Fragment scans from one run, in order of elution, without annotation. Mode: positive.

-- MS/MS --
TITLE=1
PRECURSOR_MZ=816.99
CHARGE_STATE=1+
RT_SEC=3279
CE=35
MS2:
241.93,7;
243.96,4;
343.87,9;
345.92,17;
346.87,3;
347.90,7;
437.90,43;
438.88,8;
439.87,100;
440.92,16;
441.87,43;
442.89,4;
443.87,4;
457.16,3;
457.48,5;
531.82,5;
533.80,10;
535.84,6;
618.99,5

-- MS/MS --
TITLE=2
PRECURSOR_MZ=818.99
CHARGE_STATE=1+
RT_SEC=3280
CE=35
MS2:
242.00,7;
244.01,6;
343.96,7;
345.91,19;
347.89,12;
437.96,19;
438.96,5;
439.92,100;
440.91,21;
441.90,90;
442.91,13;
443.86,14;
457.27,3;
457.61,4;
533.82,12;
535.90,12;
619.01,5;
621.04,5

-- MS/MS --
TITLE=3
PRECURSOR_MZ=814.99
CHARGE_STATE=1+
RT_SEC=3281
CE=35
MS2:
241.68,3;
241.96,7;
244.01,7;
341.87,4;
343.89,16;
345.87,19;
347.82,4;
437.88,71;
438.93,12;
439.92,100;
440.94,10;
441.88,25;
457.08,5;
457.57,4;
531.86,12;
533.78,16;
535.96,4;
616.99,3;
618.95,5

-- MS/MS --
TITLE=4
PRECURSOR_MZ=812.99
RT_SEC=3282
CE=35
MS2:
241.91,6;
343.92,15;
345.95,10;
437.87,83;
438.89,8;
439.90,60;
455.43,6;
531.82,13;
533.80,8;
619.13,5;
666.31,6;
666.76,10;
679.72,6;
680.11,7;
680.72,37;
681.26,7;
723.36,8;
723.68,5;
736.26,17;
737.24,100;
737.72,31;
738.27,8;
788.76,15;
793.78,6;
794.03,6;
794.28,7;
802.32,15;
802.82,36

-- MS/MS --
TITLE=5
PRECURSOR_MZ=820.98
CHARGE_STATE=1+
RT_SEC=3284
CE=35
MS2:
241.91,7;
243.96,6;
345.89,11;
347.87,20;
349.91,6;
437.89,3;
439.86,48;
440.85,14;
441.86,100;
442.91,21;
443.88,46;
444.91,5;
459.38,3;
533.92,9;
534.81,3;
535.86,12;
536.90,5;
537.83,6;
620.93,6;
724.71,4

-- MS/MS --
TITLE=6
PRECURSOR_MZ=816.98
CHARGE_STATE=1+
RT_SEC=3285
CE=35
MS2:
242.10,7;
243.76,5;
343.88,11;
344.82,5;
345.90,21;
347.87,18;
349.75,5;
437.92,37;
438.85,19;
439.16,5;
439.91,100;
440.97,37;
441.90,88;
442.81,7;
443.72,5;
444.00,9;
457.36,4;
457.58,6;
458.15,6;
458.72,4;
533.95,11;
534.83,5;
535.89,12;
616.90,5;
619.05,9;
621.09,6;
722.77,4;
736.22,6

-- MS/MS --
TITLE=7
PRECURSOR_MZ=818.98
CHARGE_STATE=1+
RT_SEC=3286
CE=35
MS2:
241.99,10;
243.91,7;
343.89,9;
345.89,18;
346.97,3;
347.92,15;
349.94,3;
437.88,20;
438.92,6;
439.86,100;
440.88,20;
441.87,94;
442.90,15;
443.88,18;
457.43,5;
457.75,3;
459.38,4;
459.63,4;
531.79,3;
531.99,3;
533.91,17;
535.84,12;
618.96,6;
620.98,6;
722.82,3

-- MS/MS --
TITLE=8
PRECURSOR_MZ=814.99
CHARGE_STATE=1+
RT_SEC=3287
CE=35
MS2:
242.00,11;
244.00,4;
341.96,4;
343.92,20;
345.91,18;
347.87,7;
437.91,87;
438.93,15;
439.91,100;
440.92,13;
441.91,26;
455.32,4;
455.59,5;
457.58,4;
531.73,10;
531.90,10;
533.87,13;
616.93,5;
618.98,6

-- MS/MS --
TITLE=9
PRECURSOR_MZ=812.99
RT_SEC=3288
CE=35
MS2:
242.02,7;
343.83,11;
343.99,11;
345.91,5;
437.95,71;
438.98,11;
439.91,32;
531.91,11;
617.02,5;
666.27,10;
666.75,6;
679.78,10;
680.35,43;
680.73,31;
681.23,11;
722.73,8;
723.36,10;
736.27,17;
736.83,92;
737.23,100;
738.22,6;
788.36,17;
788.79,15;
789.25,8;
793.76,6;
794.36,6;
802.27,39;
802.78,25

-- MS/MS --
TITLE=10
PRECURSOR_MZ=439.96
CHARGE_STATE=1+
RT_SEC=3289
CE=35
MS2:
180.01,34;
180.95,5;
199.87,5;
241.92,66;
242.94,19;
243.90,28;
259.95,6;
261.68,4;
261.94,3;
343.79,6;
344.87,13;
345.89,100;
346.88,8;
347.91,7;
354.73,8;
401.77,3;
401.93,5;
403.09,3;
403.86,6

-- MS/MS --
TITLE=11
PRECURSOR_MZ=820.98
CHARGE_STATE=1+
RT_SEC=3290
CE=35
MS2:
241.95,5;
243.99,6;
345.97,9;
347.91,18;
349.87,5;
437.91,4;
439.91,49;
440.93,14;
441.91,100;
442.91,18;
443.91,37;
444.91,6;
445.92,4;
459.44,4;
533.87,7;
535.86,13;
537.82,5;
620.96,6;
724.78,3

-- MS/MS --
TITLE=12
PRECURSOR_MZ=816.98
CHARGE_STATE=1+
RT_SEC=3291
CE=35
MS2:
241.90,10;
243.91,10;
343.62,7;
343.86,6;
345.77,21;
346.80,7;
347.87,10;
437.79,35;
438.76,11;
439.05,11;
439.87,100;
440.70,19;
440.96,29;
441.89,67;
442.79,6;
443.91,8;
455.70,5;
457.55,10;
459.00,6;
533.86,14;
535.01,5;
535.59,6;
535.91,12;
537.79,5;
618.67,6;
618.96,8;
620.05,5;
620.90,8

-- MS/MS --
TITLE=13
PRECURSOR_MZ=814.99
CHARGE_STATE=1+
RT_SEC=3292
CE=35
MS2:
241.99,9;
341.84,4;
343.91,17;
345.98,14;
437.91,100;
438.88,15;
439.86,92;
440.86,10;
441.86,14;
455.49,4;
457.55,4;
531.86,12;
533.87,14;
616.92,4;
618.93,4

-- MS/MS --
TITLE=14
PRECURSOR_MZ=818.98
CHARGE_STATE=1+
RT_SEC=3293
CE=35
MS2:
241.95,11;
243.94,10;
343.77,5;
345.91,23;
346.93,5;
347.88,13;
349.82,5;
437.87,16;
438.85,8;
439.82,100;
440.83,26;
441.87,100;
442.97,14;
443.91,19;
444.92,4;
457.45,4;
459.06,3;
459.51,6;
533.87,13;
535.78,19;
536.87,4;
619.04,6;
620.99,6

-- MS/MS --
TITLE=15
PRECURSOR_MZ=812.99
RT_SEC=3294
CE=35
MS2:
241.98,7;
342.05,6;
343.90,25;
345.91,9;
437.87,100;
438.73,10;
438.92,8;
439.83,58;
531.90,11;
533.68,6;
533.98,7;
616.98,7;
666.81,9;
680.03,8;
680.37,24;
680.65,36;
723.40,13;
736.11,8;
736.27,10;
736.80,42;
737.15,91;
737.74,37;
788.79,22;
789.47,7;
793.75,6;
794.14,7;
794.35,8;
802.81,44

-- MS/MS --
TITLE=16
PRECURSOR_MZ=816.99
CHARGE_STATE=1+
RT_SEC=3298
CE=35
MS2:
241.93,7;
244.00,4;
343.90,9;
345.95,16;
347.89,5;
437.91,34;
438.92,8;
439.91,100;
440.91,18;
441.91,37;
442.88,4;
457.53,5;
531.84,5;
533.88,15;
535.86,4;
618.98,5

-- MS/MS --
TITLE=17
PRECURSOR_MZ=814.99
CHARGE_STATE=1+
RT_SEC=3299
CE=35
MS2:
242.05,8;
341.92,3;
343.91,17;
345.92,10;
437.92,100;
438.88,14;
439.86,77;
440.87,9;
441.83,6;
455.47,3;
531.91,12;
533.86,11;
617.04,5;
619.05,4

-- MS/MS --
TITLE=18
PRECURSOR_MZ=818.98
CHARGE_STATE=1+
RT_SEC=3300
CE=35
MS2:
241.94,7;
244.12,5;
261.71,3;
343.65,4;
343.85,4;
345.87,22;
347.89,20;
349.73,3;
437.95,13;
438.90,6;
439.90,100;
440.86,23;
441.83,86;
442.88,16;
443.84,24;
444.91,3;
445.91,3;
457.65,5;
533.68,5;
533.87,8;
534.13,7;
534.94,4;
535.90,11;
537.85,6;
619.18,5;
620.97,4;
621.91,4;
722.81,3

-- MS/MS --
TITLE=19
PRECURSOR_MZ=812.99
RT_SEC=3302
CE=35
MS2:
242.05,8;
343.88,12;
345.90,7;
437.92,100;
438.91,11;
439.83,49;
531.95,14;
533.87,9;
617.03,6;
619.00,5;
666.28,4;
666.72,5;
679.81,6;
680.31,15;
680.77,26;
681.18,14;
722.77,5;
723.40,11;
736.29,10;
737.27,92;
737.77,31;
738.26,10;
788.81,15;
789.24,8;
794.31,6;
802.30,10;
802.82,43;
803.27,5

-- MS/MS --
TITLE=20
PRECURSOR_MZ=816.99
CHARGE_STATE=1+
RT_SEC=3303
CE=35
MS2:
241.95,9;
243.99,4;
343.65,4;
343.93,8;
345.88,16;
347.88,7;
437.92,34;
438.98,9;
439.90,100;
440.90,15;
441.91,37;
442.91,5;
443.85,5;
457.37,4;
531.84,5;
533.80,12;
535.78,5;
535.99,4;
619.03,4

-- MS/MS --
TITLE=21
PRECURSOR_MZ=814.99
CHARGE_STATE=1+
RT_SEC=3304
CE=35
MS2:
241.93,11;
243.79,4;
341.87,3;
343.86,13;
345.91,16;
347.91,4;
437.90,90;
438.87,15;
439.86,100;
440.91,11;
441.91,25;
455.47,5;
457.40,5;
531.79,12;
533.83,16;
535.73,3;
616.91,7;
618.86,7;
619.11,5;
720.84,3

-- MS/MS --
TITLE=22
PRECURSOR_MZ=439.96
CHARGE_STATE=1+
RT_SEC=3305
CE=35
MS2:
180.05,25;
180.97,5;
199.92,4;
241.92,56;
243.00,15;
243.96,30;
259.82,8;
309.95,3;
343.88,4;
344.86,9;
345.84,100;
346.86,11;
347.90,3;
354.93,6;
403.92,6

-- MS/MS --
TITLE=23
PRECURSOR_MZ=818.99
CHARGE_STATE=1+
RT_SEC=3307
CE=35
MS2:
241.99,8;
243.99,9;
343.79,8;
345.91,15;
347.90,15;
437.92,23;
438.87,5;
439.89,100;
440.82,24;
441.86,90;
442.80,10;
442.99,9;
443.83,18;
457.23,3;
457.50,3;
457.75,3;
459.10,3;
459.56,3;
533.90,16;
534.83,3;
534.99,4;
535.83,11;
536.17,4;
619.04,4;
620.95,7;
722.72,4

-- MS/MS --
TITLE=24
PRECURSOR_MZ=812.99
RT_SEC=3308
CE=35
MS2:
241.95,8;
343.85,15;
345.89,9;
437.90,100;
438.91,9;
439.16,6;
439.86,58;
455.60,6;
531.96,13;
533.90,7;
617.16,6;
619.00,6;
666.76,8;
680.66,42;
681.18,9;
728.14,6;
736.22,17;
736.55,10;
737.25,93;
737.78,20;
738.28,14;
788.77,20;
794.18,7;
794.36,5;
795.23,5;
802.04,5;
802.20,6;
802.74,26

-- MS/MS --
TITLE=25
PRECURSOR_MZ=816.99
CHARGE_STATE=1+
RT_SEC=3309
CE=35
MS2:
242.05,8;
244.04,5;
343.94,8;
345.96,14;
347.95,4;
437.96,44;
438.99,8;
439.91,100;
440.87,14;
441.90,28;
442.92,4;
457.60,4;
531.88,5;
533.90,14;
535.86,4;
618.99,5

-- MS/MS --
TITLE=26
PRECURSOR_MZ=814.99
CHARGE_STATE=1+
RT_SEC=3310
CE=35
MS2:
241.97,11;
243.78,3;
244.03,4;
341.73,4;
343.87,13;
345.87,15;
347.82,3;
437.83,67;
438.65,12;
438.88,10;
439.81,100;
440.67,5;
441.01,8;
441.85,16;
455.44,5;
455.65,6;
457.63,7;
531.95,9;
533.78,17;
535.82,5;
617.00,4;
619.00,4

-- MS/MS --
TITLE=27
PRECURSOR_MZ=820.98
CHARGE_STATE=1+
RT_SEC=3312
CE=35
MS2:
241.96,6;
243.99,7;
345.83,10;
347.86,16;
349.95,7;
437.99,4;
439.92,55;
440.86,11;
441.82,100;
442.87,16;
443.85,37;
444.91,7;
459.57,4;
533.95,6;
535.90,14;
536.91,3;
537.91,5;
619.05,3;
621.00,7;
621.99,3

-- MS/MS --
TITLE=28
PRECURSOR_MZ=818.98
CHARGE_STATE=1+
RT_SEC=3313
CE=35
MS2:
241.94,9;
243.95,7;
343.79,6;
344.00,6;
345.87,17;
347.94,15;
349.03,3;
349.83,3;
437.89,20;
438.67,5;
438.94,7;
439.18,3;
439.83,100;
440.87,18;
441.85,90;
442.86,16;
443.91,23;
457.29,5;
459.46,7;
459.72,4;
533.85,13;
534.85,4;
535.82,10;
537.77,4;
617.22,4;
619.04,7;
619.96,3;
620.95,6

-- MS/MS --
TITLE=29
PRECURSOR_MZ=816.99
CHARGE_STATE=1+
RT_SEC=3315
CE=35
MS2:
242.05,6;
244.05,4;
343.96,9;
345.93,15;
347.92,4;
437.91,45;
438.88,7;
439.87,100;
440.87,13;
441.84,24;
442.90,4;
457.53,4;
531.92,6;
533.88,11;
535.86,3;
618.99,4

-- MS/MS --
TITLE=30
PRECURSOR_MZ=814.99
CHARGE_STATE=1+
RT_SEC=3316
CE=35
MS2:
242.01,10;
244.01,3;
341.93,4;
343.90,16;
345.91,13;
437.96,98;
438.91,17;
439.91,100;
440.83,12;
441.83,14;
455.20,3;
455.58,4;
457.48,4;
531.88,13;
533.91,12;
617.04,5;
618.99,6

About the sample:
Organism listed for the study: Lotus japonicus
Mass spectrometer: LTQ-FT (Thermo Fisher Scientific)
This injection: ecotype: MG-20; tissue: leaf; organism: Lotus japonicus
Dataset: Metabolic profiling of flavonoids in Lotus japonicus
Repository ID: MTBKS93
